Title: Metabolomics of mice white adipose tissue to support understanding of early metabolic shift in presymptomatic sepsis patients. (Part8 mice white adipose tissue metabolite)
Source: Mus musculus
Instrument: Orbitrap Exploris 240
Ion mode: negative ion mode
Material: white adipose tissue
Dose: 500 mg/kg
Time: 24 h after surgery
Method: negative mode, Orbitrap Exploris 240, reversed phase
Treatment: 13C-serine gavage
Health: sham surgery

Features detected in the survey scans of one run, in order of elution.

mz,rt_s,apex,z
283.856,368,8.2e4,-
165.844,368,7.7e4,-
199.805,368,5.3e4,-
223.840,368,4.1e4,-
126.874,368,4.0e4,-
295.882,368,4.0e4,-
316.801,370,1.1e5,-
240.855,370,7.2e4,-
136.872,370,4.8e4,-
238.858,371,1.0e5,-
141.868,371,7.5e4,-
159.869,371,6.1e4,-
145.051,371,3.5e4,-
231.871,371,1.1e5,-
117.056,371,2.8e4,-
243.033,372,4.2e4,-
124.886,372,2.9e4,-
172.830,373,9.7e4,-
129.056,373,8.9e4,-
174.829,373,4.2e4,-
214.880,373,4.1e4,-
185.884,374,4.8e4,-
193.839,375,3.9e4,-
143.865,375,3.7e4,-
278.828,375,2.7e4,-
293.885,377,9.7e4,-
505.801,377,3.1e4,-
301.914,378,9.8e4,-
303.913,378,9.6e4,-
311.943,378,7.4e4,-
291.884,378,5.8e4,-
556.720,379,5.9e4,-
285.909,379,4.1e4,-
298.835,380,5.1e4,-
121.029,381,3.7e4,-
227.902,381,3.2e4,-
165.019,382,5.2e4,-
134.875,382,4.2e4,-
340.836,382,4.0e4,-
252.830,382,3.3e4,-
274.960,383,3.1e4,-
472.761,383,2.6e4,-
91.912,384,8.4e4,-
195.855,384,3.2e4,-
184.856,385,3.8e4,-
230.874,385,2.8e4,-
279.905,386,1.1e5,-
252.916,386,9.2e4,-
289.934,386,8.0e4,-
101.934,386,6.4e4,-
285.853,386,6.2e4,-
173.876,386,3.7e4,-
228.908,386,3.3e4,-
679.704,386,3.0e4,-
98.939,386,2.8e4,-
217.871,386,2.7e4,-
269.877,387,3.5e4,-
146.935,387,3.5e4,-
228.846,388,1.3e5,-
213.964,388,9.7e4,-
269.975,389,7.6e4,-
318.798,390,6.7e4,-
271.166,390,5.4e4,-
151.040,392,6.1e4,-
257.049,392,6.0e4,-
394.817,392,4.2e4,-
220.814,392,2.8e4,-
137.024,392,1.2e5,-
327.952,392,1.1e5,-
307.895,392,1.0e5,-
299.825,393,3.5e4,-
93.909,394,3.2e4,-
136.902,395,4.7e4,-
303.926,395,3.9e4,-
281.902,395,3.8e4,-
98.939,396,3.4e4,-
218.868,396,3.2e4,-
212.864,396,2.6e4,-
269.838,397,3.3e4,-
180.862,397,3.0e4,-
185.875,398,6.1e4,-
219.951,398,4.0e4,-
195.904,398,3.9e4,-
277.877,398,2.7e4,-
222.985,399,3.4e4,-
237.931,399,3.4e4,-
199.887,400,5.1e4,-
159.066,400,4.8e4,-
224.909,400,3.5e4,-
180.879,400,3.1e4,-
252.881,400,3.1e4,-
178.880,400,7.5e4,-
155.897,400,5.0e4,-
210.867,402,7.2e4,-
339.807,402,5.5e4,-
176.906,402,2.7e4,-
191.843,403,3.7e4,-
121.029,404,1.1e5,-
193.857,404,4.7e4,-
187.842,404,4.5e4,-
136.984,404,3.6e4,-
176.979,404,3.2e4,-
271.835,404,3.1e4,-
242.852,405,6.1e4,-
204.897,405,5.5e4,-
270.971,405,5.5e4,-
180.905,405,2.8e4,-
401.241,406,4.3e4,-
230.843,406,9.8e4,-
235.858,406,9.5e4,-
150.876,406,7.9e4,-
159.897,406,7.7e4,-
226.892,406,7.0e4,-
207.012,406,5.8e4,-
271.874,406,3.1e4,-
218.817,406,2.8e4,-
227.879,406,2.8e4,-
147.947,406,2.7e4,-
248.904,407,1.3e5,-
256.867,407,3.2e4,-
483.792,407,2.7e4,-
240.872,408,7.4e4,-
154.974,408,4.1e4,-
161.894,408,3.2e4,-
929.468,408,5.7e4,-
281.863,408,2.8e4,-
216.863,410,3.8e4,-
146.935,410,3.3e4,-
195.837,410,3.2e4,-
126.905,410,3.1e4,-
209.923,410,3.0e4,-
151.884,410,6.7e4,-
210.885,410,6.1e4,-
331.036,410,6.1e4,-
271.064,410,5.5e4,-
356.984,410,4.8e4,-
606.735,410,3.0e4,-
203.074,410,2.6e4,-
236.979,411,8.9e4,-
245.887,411,7.4e4,-
377.042,411,4.2e4,-
102.957,411,4.1e4,-
94.917,411,3.1e4,-
195.874,412,7.7e4,-
174.865,412,4.3e4,-
297.926,412,2.7e4,-
158.908,412,7.5e4,-
250.884,412,6.0e4,-
214.867,413,6.5e4,-
279.867,413,4.1e4,-
261.864,414,3.3e4,-
205.883,414,2.9e4,-
357.128,414,1.1e5,-
289.141,414,1.1e5,-
243.135,414,7.8e4,-
198.114,414,3.4e4,-
289.895,415,3.9e4,-
271.929,417,6.4e4,-
333.178,417,4.7e4,-
191.860,417,4.3e4,-
384.175,418,8.8e4,-
102.934,418,5.0e4,-
219.951,418,4.3e4,-
222.902,418,2.6e4,-
514.325,418,5.2e4,-
131.071,419,3.4e4,-
280.952,420,9.1e4,-
171.066,420,1.0e5,-
199.043,420,7.1e4,-
196.025,420,4.4e4,-
205.014,420,3.6e4,-
168.875,420,3.2e4,-
163.040,421,3.7e4,-
180.989,422,1.3e5,-
176.906,422,2.7e4,-
206.855,422,4.8e4,-
243.124,422,3.1e4,-
324.007,423,6.2e4,-
152.978,423,4.9e4,-
157.087,423,3.4e4,-
334.036,424,6.5e4,-
261.900,424,2.8e4,-
182.989,424,8.1e4,-
285.081,425,6.8e4,-
101.981,425,5.3e4,-
119.908,426,1.3e5,-
227.093,426,1.2e5,-
230.986,426,1.1e5,-
142.914,426,7.8e4,-
163.897,426,6.0e4,-
134.895,426,5.7e4,-
186.904,426,5.1e4,-
294.982,426,4.7e4,-
171.947,426,3.4e4,-
127.942,426,2.8e4,-
261.134,427,1.2e5,-
219.951,427,4.0e4,-
146.935,427,3.6e4,-
102.934,428,5.6e4,-
213.015,428,4.5e4,-
608.736,428,3.2e4,-
214.926,430,3.0e4,-
226.978,431,2.8e4,-
195.103,432,5.1e4,-
151.113,432,3.7e4,-
417.851,433,2.6e4,-
173.082,434,6.1e4,-
375.166,434,2.6e4,-
230.986,434,5.1e4,-
294.982,434,4.7e4,-
128.035,434,3.2e4,-
439.836,434,2.9e4,-
167.108,435,7.7e4,-
121.029,435,3.6e4,-
360.239,435,3.3e4,-
205.035,435,3.1e4,-
249.032,436,1.0e5,-
243.124,436,5.0e4,-
301.932,436,5.0e4,-
199.097,436,2.7e4,-
209.079,437,9.3e4,-
299.096,437,7.6e4,-
339.956,437,7.1e4,-
287.023,437,7.0e4,-
276.994,437,6.0e4,-
305.012,437,2.9e4,-
332.020,438,7.4e4,-
241.039,438,6.8e4,-
328.026,438,4.0e4,-
270.020,438,3.7e4,-
207.066,438,2.8e4,-
255.124,438,2.7e4,-
155.071,438,4.7e4,-
255.070,439,5.2e4,-
338.023,440,1.1e5,-
102.934,440,5.6e4,-
271.166,440,5.2e4,-
362.031,440,4.2e4,-
340.019,440,3.7e4,-
145.087,441,5.9e4,-
303.145,442,5.9e4,-
299.026,442,6.9e4,-
102.933,442,5.5e4,-
357.197,443,1.2e5,-
84.991,443,2.9e4,-
255.062,444,1.1e5,-
371.255,444,5.0e4,-
223.028,444,1.2e5,-
385.962,444,1.1e5,-
464.880,444,2.7e4,-
185.082,445,9.5e4,-
171.947,446,3.5e4,-
511.818,446,2.7e4,-
210.077,446,4.7e4,-
313.111,447,3.0e4,-
415.954,448,3.5e4,-
267.160,448,3.2e4,-
102.934,450,5.5e4,-
159.103,450,2.7e4,-
386.860,450,3.3e4,-
738.767,450,2.7e4,-
168.103,451,6.2e4,-
133.906,451,5.7e4,-
185.118,452,1.0e5,-
269.085,452,5.1e4,-
188.951,453,8.6e4,-
190.949,453,6.5e4,-
384.861,454,7.6e4,-
294.065,454,6.7e4,-
318.872,454,2.8e4,-
690.694,454,3.6e4,-
417.213,455,6.3e4,-
152.035,456,9.1e4,-
345.155,456,8.7e4,-
287.150,456,5.3e4,-
284.878,456,3.0e4,-
159.103,457,3.0e4,-
86.947,457,2.7e4,-
221.082,458,7.0e4,-
616.768,458,2.8e4,-
586.817,459,3.3e4,-
507.876,459,3.2e4,-
330.827,460,3.1e4,-
189.940,460,2.9e4,-
204.897,460,2.8e4,-
744.784,460,2.8e4,-
133.907,460,7.4e4,-
241.145,460,3.5e4,-
324.908,460,3.4e4,-
591.762,460,2.7e4,-
355.850,460,2.6e4,-
431.229,461,1.3e5,-
413.191,461,5.5e4,-
598.779,461,3.0e4,-
329.086,462,8.4e4,-
223.902,462,6.3e4,-
511.819,462,4.7e4,-
494.816,462,3.1e4,-
384.935,462,5.0e4,-
399.995,462,3.0e4,-
102.934,463,7.8e4,-
173.118,463,7.0e4,-
442.167,463,3.6e4,-
386.860,463,2.8e4,-
199.134,464,1.2e5,-
462.878,464,9.4e4,-
433.104,464,9.3e4,-
616.769,464,3.8e4,-
265.148,464,3.8e4,-
489.973,464,3.6e4,-
532.789,464,3.0e4,-
281.027,464,1.2e5,-
440.041,464,5.0e4,-
544.818,464,4.6e4,-
519.778,464,3.9e4,-
186.934,464,3.6e4,-
227.129,464,3.3e4,-
284.878,465,3.1e4,-
672.780,465,2.8e4,-
416.208,465,1.1e5,-
426.968,465,1.0e5,-
223.901,465,9.1e4,-
460.214,465,3.1e4,-
385.164,465,3.0e4,-
462.889,466,7.0e4,-
121.923,466,4.0e4,-
329.233,466,3.4e4,-
159.947,466,3.3e4,-
142.929,466,3.1e4,-
630.764,466,2.8e4,-
253.145,467,7.4e4,-
212.921,467,4.3e4,-
474.781,467,4.0e4,-
327.164,467,3.4e4,-
480.811,467,3.1e4,-
497.850,467,2.7e4,-
219.951,467,7.9e4,-
548.798,467,5.1e4,-
488.779,467,3.3e4,-
611.717,467,3.1e4,-
312.172,468,3.5e4,-
673.742,468,3.2e4,-
475.780,468,3.0e4,-
102.933,469,7.2e4,-
622.761,469,6.9e4,-
690.750,469,4.0e4,-
539.825,469,3.4e4,-
305.870,469,3.2e4,-
348.839,469,3.0e4,-
481.793,469,2.8e4,-
620.764,469,1.2e5,-
427.989,469,6.7e4,-
447.981,469,6.1e4,-
738.767,469,4.8e4,-
617.768,469,4.0e4,-
173.118,469,3.9e4,-
403.849,469,3.9e4,-
483.792,469,3.3e4,-
778.711,469,3.1e4,-
184.890,469,3.0e4,-
188.888,469,2.9e4,-
493.855,469,2.8e4,-
406.862,469,2.6e4,-
263.866,470,3.6e4,-
678.797,470,3.2e4,-
602.765,470,3.1e4,-
136.984,470,2.9e4,-
106.944,470,2.8e4,-
598.779,470,2.8e4,-
476.831,471,5.6e4,-
201.867,471,4.2e4,-
127.942,471,4.0e4,-
266.896,471,2.7e4,-
226.966,471,7.4e4,-
439.888,471,6.7e4,-
214.926,471,3.5e4,-
129.976,472,1.1e5,-
316.948,472,8.7e4,-
315.229,472,6.8e4,-
161.894,472,4.1e4,-
344.864,472,3.5e4,-
223.901,473,9.0e4,-
411.881,473,6.1e4,-
362.941,473,6.0e4,-
172.909,473,4.8e4,-
766.695,473,4.1e4,-
276.874,473,3.8e4,-
278.890,473,3.4e4,-
393.894,473,5.2e4,-
462.805,474,9.1e4,-
238.858,474,4.5e4,-
126.874,474,3.5e4,-
557.813,474,3.3e4,-
156.895,474,3.1e4,-
750.723,474,2.7e4,-
233.890,474,2.6e4,-
420.251,475,1.0e5,-
437.241,475,6.2e4,-
327.831,475,5.6e4,-
464.803,475,4.7e4,-
